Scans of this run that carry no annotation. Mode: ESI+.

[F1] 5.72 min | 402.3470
283.265[100%], 402.351[70%], 383.324[55%], 315.150[50%]
384.291[50%], 325.010[43%], 111.011[42%], 239.293[42%]
183.114[40%], 275.118[39%], 188.920[38%], 327.221[38%]
322.268[37%], 234.192[36%], 173.135[35%], 175.143[35%]
243.079[35%], 264.109[35%]

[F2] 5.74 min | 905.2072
902.233[100%], 903.241[59%], 806.233[55%], 804.229[31%]
805.238[25%], 864.244[24%], 866.249[23%], 901.245[22%]
807.245[20%], 867.248[18%], 809.255[17%], 808.228[17%]
634.335[16%], 843.205[15%], 761.265[15%], 426.088[14%]
597.092[14%], 403.128[14%]

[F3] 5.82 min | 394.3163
375.307[100%], 317.207[73%], 149.023[40%], 376.306[34%]
209.124[32%], 235.153[32%], 337.212[29%], 155.082[28%]
119.085[26%], 305.222[23%], 391.338[23%], 171.121[22%]
291.164[22%], 235.132[22%], 334.959[22%], 335.265[22%]
343.688[22%], 369.315[22%]

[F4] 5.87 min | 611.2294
609.271[100%], 551.230[87%], 491.220[41%], 476.242[40%]
552.234[35%], 133.099[31%], 583.249[31%], 225.046[24%]
477.207[24%], 452.020[23%], 549.250[23%], 455.929[22%]
538.250[22%], 542.916[21%], 497.273[21%], 226.954[21%]
317.211[21%], 559.249[21%]

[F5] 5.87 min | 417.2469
415.319[100%], 179.074[71%], 327.185[61%], 283.114[60%]
414.270[60%], 273.141[58%], 415.208[58%], 163.067[57%]
183.034[57%], 331.111[57%], 172.093[56%], 377.127[56%]
163.975[55%], 361.202[55%], 398.304[52%], 175.109[50%]
356.215[50%], 408.120[50%]

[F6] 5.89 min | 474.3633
236.150[100%], 456.369[32%], 237.153[19%], 238.153[7%]
313.276[7%], 161.133[6%], 251.129[5%], 386.160[5%]
166.087[5%], 326.695[5%], 143.086[5%], 360.204[5%]
432.248[5%], 262.937[5%], 311.137[5%], 317.119[5%]
469.189[5%], 160.045[5%]

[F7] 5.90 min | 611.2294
551.229[100%], 552.234[50%], 479.203[33%], 609.266[31%]
507.244[27%], 509.217[23%], 523.194[22%], 549.251[20%]
317.204[18%], 505.221[18%], 544.313[18%], 553.197[17%]
538.229[16%], 585.260[16%], 569.822[16%], 349.129[15%]
452.210[15%], 468.194[15%]

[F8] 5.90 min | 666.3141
161.095[100%], 663.439[89%], 663.347[83%], 592.810[80%]
407.245[75%], 506.263[72%], 265.136[69%], 470.298[68%]
255.137[67%], 163.115[64%], 464.266[61%], 507.134[61%]
553.611[61%], 245.157[60%], 573.610[60%], 226.951[59%]
267.168[59%], 383.118[59%]

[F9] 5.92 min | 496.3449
409.291[100%], 410.290[55%], 393.296[39%], 494.314[26%]
348.687[25%], 255.140[23%], 200.945[19%], 241.045[19%]
334.147[19%], 456.333[18%], 207.139[17%], 385.131[17%]
471.719[17%], 302.277[17%], 358.382[17%], 137.131[17%]
493.264[16%], 428.236[16%]

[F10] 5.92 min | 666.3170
506.270[100%], 442.290[61%], 292.898[52%], 326.127[49%]
175.080[48%], 409.134[46%], 329.247[45%], 109.103[42%]
199.135[42%], 203.103[42%], 508.266[42%], 217.101[40%]
424.283[40%], 527.621[40%], 552.356[39%], 174.099[38%]
355.175[38%], 364.916[38%]

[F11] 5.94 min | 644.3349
484.283[100%], 486.279[59%], 452.256[40%], 485.281[37%]
487.280[18%], 193.041[17%], 211.054[13%], 454.256[13%]
453.255[12%], 455.260[12%], 228.080[12%], 569.230[9%]
137.133[9%], 549.258[9%], 213.064[8%], 434.242[8%]
641.251[8%], 192.098[7%]

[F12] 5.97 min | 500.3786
236.150[100%], 482.384[23%], 498.385[12%], 437.268[11%]
483.388[8%], 439.089[8%], 434.248[8%], 76.034[7%]
440.199[7%], 317.127[7%], 456.256[7%], 196.130[7%]
289.180[7%], 479.234[7%], 137.103[6%], 314.283[6%]
388.273[6%], 345.171[6%]

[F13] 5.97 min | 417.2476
397.314[100%], 398.320[90%], 379.303[79%], 288.115[76%]
415.299[72%], 123.126[66%], 158.073[62%], 187.116[62%]
347.223[60%], 169.091[59%], 235.109[59%], 257.111[57%]
287.170[55%], 376.698[55%], 329.113[53%], 159.003[51%]
384.206[50%], 348.133[49%]

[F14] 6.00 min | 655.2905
595.290[100%], 244.120[31%], 627.281[29%], 509.040[28%]
205.105[27%], 433.200[26%], 255.201[26%], 612.267[25%]
321.137[24%], 377.197[24%], 141.069[24%], 313.123[24%]
357.162[24%], 437.219[24%], 596.295[23%], 464.228[23%]
479.217[23%], 494.235[23%]

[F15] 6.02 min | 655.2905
595.290[100%], 596.296[82%], 435.217[55%], 535.271[47%]
653.416[46%], 536.264[42%], 627.292[41%], 594.286[32%]
469.728[29%], 641.373[29%], 337.207[29%], 653.258[29%]
190.126[28%], 199.171[28%], 461.248[28%], 623.261[28%]
409.207[27%], 625.231[27%]

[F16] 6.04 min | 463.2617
365.656[100%], 461.301[100%], 347.168[94%], 283.087[92%]
367.199[91%], 330.939[89%], 461.240[89%], 185.118[83%]
254.141[83%], 188.106[82%], 403.234[78%], 125.090[75%]
187.057[75%], 333.170[75%], 369.280[75%], 291.122[74%]
183.071[72%], 211.148[72%]

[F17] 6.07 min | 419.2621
417.257[100%], 155.069[73%], 417.353[69%], 247.167[50%]
185.042[47%], 330.661[46%], 177.113[44%], 349.270[43%]
131.081[42%], 350.892[42%], 112.051[41%], 131.029[41%]
263.120[41%], 315.159[41%], 235.140[40%], 225.078[39%]
299.157[39%], 227.200[38%]

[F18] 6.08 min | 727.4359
370.823[100%], 147.120[95%], 400.266[85%], 448.321[85%]
257.128[82%], 255.776[77%], 663.874[77%], 244.092[76%]
135.004[74%], 437.178[73%], 509.287[71%], 107.087[70%]
265.090[70%], 605.112[70%], 334.209[68%], 292.925[67%]
467.316[67%], 659.656[65%]

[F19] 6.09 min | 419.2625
417.261[100%], 171.061[93%], 417.163[54%], 167.107[49%]
327.184[49%], 361.682[48%], 321.100[46%], 363.156[46%]
355.145[46%], 356.196[44%], 351.229[43%], 375.189[43%]
133.098[40%], 145.102[40%], 178.118[40%], 416.241[40%]
382.230[39%], 117.072[38%]

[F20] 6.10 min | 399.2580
397.246[100%], 397.738[48%], 271.149[36%], 335.316[35%]
285.147[34%], 134.997[32%], 307.081[31%], 135.083[30%]
259.100[30%], 258.895[27%], 272.156[26%], 346.142[26%]
364.317[26%], 272.874[24%], 384.252[24%], 119.085[23%]
331.156[23%], 149.058[23%]

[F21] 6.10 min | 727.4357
413.265[100%], 308.279[71%], 412.215[71%], 303.160[70%]
181.138[69%], 198.080[66%], 205.045[64%], 241.147[64%]
258.131[64%], 522.212[64%], 569.384[62%], 293.218[60%]
491.290[60%], 725.326[60%], 281.185[59%], 346.168[59%]
525.072[59%], 361.247[57%]

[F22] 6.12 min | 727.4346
301.145[100%], 185.083[85%], 723.512[75%], 219.105[74%]
298.930[68%], 412.183[68%], 317.105[67%], 449.217[65%]
475.343[65%], 641.379[62%], 478.912[59%], 149.099[58%]
462.223[58%], 302.167[54%], 335.222[54%], 537.763[54%]
259.177[53%], 278.934[53%]

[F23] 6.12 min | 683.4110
681.385[100%], 680.431[97%], 98.980[90%], 107.087[89%]
557.330[87%], 607.305[79%], 485.148[78%], 177.097[76%]
681.265[75%], 161.146[73%], 267.842[73%], 368.241[73%]
270.971[71%], 291.157[71%], 457.256[71%], 479.278[71%]
547.372[71%], 580.273[71%]

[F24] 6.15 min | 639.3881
301.144[100%], 361.241[94%], 580.282[73%], 376.204[49%]
565.237[48%], 278.226[47%], 381.120[46%], 363.103[44%]
537.276[43%], 332.233[41%], 133.993[40%], 377.235[40%]
306.182[39%], 517.263[39%], 624.286[39%], 333.198[38%]
377.088[38%], 523.232[38%]

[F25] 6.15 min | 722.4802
446.215[100%], 441.296[68%], 443.203[66%], 442.304[63%]
410.243[62%], 156.989[55%], 705.229[52%], 240.039[51%]
317.183[49%], 705.463[47%], 507.294[46%], 212.135[45%]
457.213[44%], 374.272[43%], 512.787[43%], 166.056[42%]
226.092[42%], 445.296[42%]

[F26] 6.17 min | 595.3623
317.113[100%], 319.153[41%], 271.171[40%], 592.279[40%]
285.144[39%], 203.058[36%], 137.100[34%], 296.976[34%]
317.219[34%], 577.343[33%], 187.040[32%], 267.174[32%]
553.194[30%], 315.197[29%], 526.711[29%], 319.228[28%]
328.089[28%], 186.086[28%]

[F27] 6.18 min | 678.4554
277.215[100%], 148.990[79%], 229.145[70%], 539.347[70%]
385.228[69%], 607.317[69%], 193.123[67%], 431.305[67%]
653.806[67%], 334.177[63%], 475.226[63%], 307.231[62%]
337.993[62%], 276.178[60%], 387.239[59%], 519.193[59%]
573.247[57%], 327.127[56%]

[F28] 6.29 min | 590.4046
588.407[100%], 573.398[93%], 236.148[59%], 247.203[39%]
474.376[31%], 215.094[30%], 332.182[29%], 530.381[28%]
170.195[26%], 239.158[26%], 136.084[25%], 412.688[25%]
418.081[24%], 176.129[23%], 350.179[23%], 252.098[22%]
387.932[22%], 221.145[22%]

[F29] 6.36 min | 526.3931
236.150[100%], 237.150[26%], 523.286[12%], 145.111[10%]
364.868[10%], 509.400[10%], 397.813[9%], 280.228[9%]
524.799[9%], 159.970[9%], 407.252[9%], 426.232[8%]
433.196[8%], 486.366[8%], 177.102[8%], 133.085[8%]
165.090[7%], 464.406[7%]

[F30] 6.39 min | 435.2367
251.803[100%], 226.112[81%], 380.317[80%], 305.173[78%]
160.989[72%], 366.668[72%], 306.014[70%], 283.180[67%]
373.198[67%], 384.177[67%], 392.235[65%], 433.278[65%]
187.108[64%], 396.290[64%], 312.032[62%], 237.179[61%]
372.207[57%], 205.084[55%]

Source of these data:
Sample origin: Cyanobacteria
Mass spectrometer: maXis
Study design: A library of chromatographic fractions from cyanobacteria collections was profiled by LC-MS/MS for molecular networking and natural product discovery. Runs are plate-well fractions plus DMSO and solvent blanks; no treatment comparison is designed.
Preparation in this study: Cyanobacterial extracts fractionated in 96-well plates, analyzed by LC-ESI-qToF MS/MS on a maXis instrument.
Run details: method: LC-ESI-qToF MS/MS, maXis
Data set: Cyanobacteria
